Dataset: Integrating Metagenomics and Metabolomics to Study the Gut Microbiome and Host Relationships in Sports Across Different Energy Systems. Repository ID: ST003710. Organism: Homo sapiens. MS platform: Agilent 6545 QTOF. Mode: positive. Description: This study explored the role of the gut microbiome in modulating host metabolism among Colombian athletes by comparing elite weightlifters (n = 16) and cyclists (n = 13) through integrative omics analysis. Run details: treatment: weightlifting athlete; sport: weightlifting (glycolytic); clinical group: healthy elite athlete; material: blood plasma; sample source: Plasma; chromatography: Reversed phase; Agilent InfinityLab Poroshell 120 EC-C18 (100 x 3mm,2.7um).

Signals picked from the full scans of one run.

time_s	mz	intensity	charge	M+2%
723	1065.687	5.2e4	1	-
723	184.073	4.6e4	1	-
723	560.312	3.6e4	1	12
723	1067.670	2.7e4	1	22
723	1003.710	2.6e4	1	19
723	504.345	2.0e4	1	-
723	1054.689	1.8e4	2	-
723	1070.664	1.4e4	2	-
723	621.274	1.1e4	1	11
723	795.009	9.2e3	2	-
724	544.338	1.4e5	1	-
724	1096.617	1.6e4	1	26
725	1001.694	1.4e4	1	-
726	480.346	1.6e5	1	-
726	502.328	1.0e4	1	-
732	399.251	1.9e4	1	-
734	233.190	2.1e4	1	-
735	572.372	2.3e4	1	-
736	510.356	6.6e4	1	6
743	326.379	1.2e5	1	2
745	508.377	6.1e4	1	-
746	510.357	1.4e5	1	5
746	532.338	1.0e4	1	-
747	223.063	9.3e3	-	-
748	548.372	4.1e4	1	7
753	223.064	2.9e4	1	14
753	225.043	1.1e4	1	-
754	281.051	1.1e4	1	18
755	243.175	1.6e4	1	-
756	762.558	1.7e4	1	13
757	383.205	1.3e4	1	-
757	93.034	1.0e4	-	-
758	782.572	5.3e5	1	30
758	758.571	3.4e5	1	-
758	149.023	2.5e5	1	1
758	786.602	1.4e5	1	14
758	760.585	1.3e5	1	10
758	808.586	4.2e4	1	-
758	768.591	3.6e4	1	-
758	810.601	3.4e4	1	-
758	121.028	3.2e4	1	-
758	794.607	3.1e4	1	26
758	129.018	2.8e4	-	-
758	766.576	2.5e4	1	-
758	718.533	1.9e4	1	13
758	185.081	1.9e4	1	-
758	742.576	1.8e4	1	-
758	756.555	1.6e4	1	-
758	834.603	1.3e4	1	-
758	812.615	1.3e4	1	18
758	703.576	1.3e4	1	-
758	361.223	1.1e4	-	-
758	496.340	1.1e4	1	-
758	732.555	1.0e4	1	-
758	494.361	9.2e3	1	-
758	744.590	9.1e3	1	-
758	787.663	9.0e3	1	-
759	792.591	1.0e4	1	-
760	674.506	2.4e4	1	11
762	630.479	2.7e4	1	8
764	586.453	2.7e4	1	6
766	542.427	2.8e4	1	7
768	498.401	2.4e4	1	7
769	454.374	1.9e4	1	-
769	339.196	1.3e4	1	-
770	430.390	5.2e4	1	-
770	393.321	1.1e4	1	-
771	349.295	1.0e4	1	-
773	428.374	3.8e4	1	-
773	854.584	1.1e4	1	-
775	810.558	2.0e4	1	15
776	524.373	7.9e5	1	5
776	184.074	8.2e4	1	-
776	546.354	6.5e4	1	6
776	360.363	3.3e4	1	5
776	562.328	1.3e4	1	-
777	766.532	2.7e4	1	15
779	722.506	3.4e4	1	13
782	678.480	4.1e4	1	12
784	634.454	4.1e4	1	9
786	590.427	3.6e4	1	9
787	338.342	1.3e4	-	-
788	482.325	7.7e4	1	-
788	341.306	1.1e4	1	-
789	547.402	1.0e4	-	-
791	502.374	2.1e4	1	6
792	458.348	1.1e4	1	-
793	546.400	3.0e4	-	-
794	524.379	1.5e6	-	-
794	525.377	1.2e6	1	3
794	1047.738	6.4e5	1	18
794	546.354	1.9e5	1	6
794	1069.718	7.2e4	1	21
794	104.107	5.3e4	1	-
794	184.073	4.9e4	1	-
794	562.328	4.6e4	1	12
794	506.361	1.7e4	1	9
794	552.331	1.5e4	2	-
794	1058.719	1.5e4	2	-
794	626.297	9.5e3	1	39
797	646.279	9.2e3	1	27
798	257.190	2.3e4	1	-
811	185.117	4.4e4	1	-
811	139.112	3.2e4	1	4
811	550.388	2.6e4	1	8
811	309.204	1.4e4	1	24
811	121.101	1.4e4	-	-
814	505.351	1.3e4	1	-
814	223.170	8.9e3	-	-
816	111.117	3.0e4	1	-
816	69.070	1.2e4	-	-
821	510.393	2.4e4	1	-
821	508.377	1.8e4	1	-
822	521.421	1.9e4	1	-
822	75.946	1.2e4	-	-
824	336.327	1.1e4	1	-
825	325.180	8.9e3	-	-
832	388.394	1.1e4	1	-
842	538.387	9.5e3	1	-
843	530.349	3.8e4	1	8
843	153.091	2.7e4	-	-
843	1007.528	2.4e4	-	-
843	111.081	2.0e4	-	-
843	319.191	1.6e4	-	-
843	105.070	1.5e4	-	-
844	485.292	1.0e6	1	7
844	507.273	2.8e5	1	5
844	133.101	2.4e5	1	-
844	523.247	1.9e5	1	11
844	502.318	1.7e5	1	6
844	189.112	1.4e5	1	-
844	337.202	1.1e5	1	3
844	149.096	1.1e5	1	-
844	171.102	9.2e4	1	-
844	986.600	7.6e4	1	-
844	991.556	6.9e4	1	22
844	127.075	3.2e4	-	-
844	104.062	2.7e4	-	-
844	516.333	1.9e4	1	-
844	351.181	1.9e4	-	-
844	85.065	1.6e4	-	-
844	467.280	1.2e4	1	-
844	118.086	1.2e4	-	-
844	147.081	1.1e4	-	-
844	340.394	1.1e4	1	-
846	223.064	1.2e4	-	-
848	507.366	1.3e4	1	-
848	281.248	1.2e4	-	-
849	481.351	1.4e4	1	-
852	223.064	1.9e4	1	-
852	281.052	1.4e4	-	-
852	407.353	1.1e4	-	-
852	297.083	1.0e4	-	-
852	389.342	1.0e4	1	-
853	352.322	1.3e4	1	-
858	427.304	1.6e4	1	-
858	507.366	1.5e4	1	-
867	149.023	4.7e4	1	-
867	398.233	4.4e4	1	-
871	509.382	2.5e4	1	-
877	98.961	1.5e4	-	-
879	572.453	1.4e4	1	-
880	311.165	2.4e4	1	-
884	783.575	2.3e5	-	-
884	675.545	2.2e5	1	9
884	758.626	3.9e4	-	-
884	697.527	3.5e4	1	11
884	756.555	3.2e4	-	-
885	809.648	1.2e4	-	-
889	313.275	2.1e4	1	-
892	509.382	1.3e4	1	-
893	368.426	8.9e4	1	4
893	496.384	9.1e3	1	-
894	552.404	1.9e4	1	-
894	269.227	1.4e4	-	-
894	282.280	1.2e4	-	-
898	452.359	9.8e3	1	-
904	313.275	7.4e4	1	-
904	239.237	3.3e4	1	-
904	257.248	1.7e4	-	-
904	109.101	1.4e4	-	-
904	95.086	1.2e4	-	-
904	331.285	1.2e4	-	-
904	83.086	1.1e4	-	-
904	123.117	1.0e4	-	-
905	353.267	2.2e4	-	-
905	691.532	1.6e4	1	-
905	507.367	9.2e3	-	-
906	376.319	1.3e4	1	-
907	535.398	1.4e4	1	-
907	281.248	1.2e4	1	-
907	754.572	9.2e3	1	-
908	808.586	2.6e5	1	-
908	804.554	1.3e5	1	-
908	830.569	6.3e4	1	-
908	754.539	3.1e4	1	-
908	697.527	3.0e4	1	-
908	337.168	2.5e4	1	47
908	790.575	2.3e4	1	-
908	816.590	2.2e4	1	-
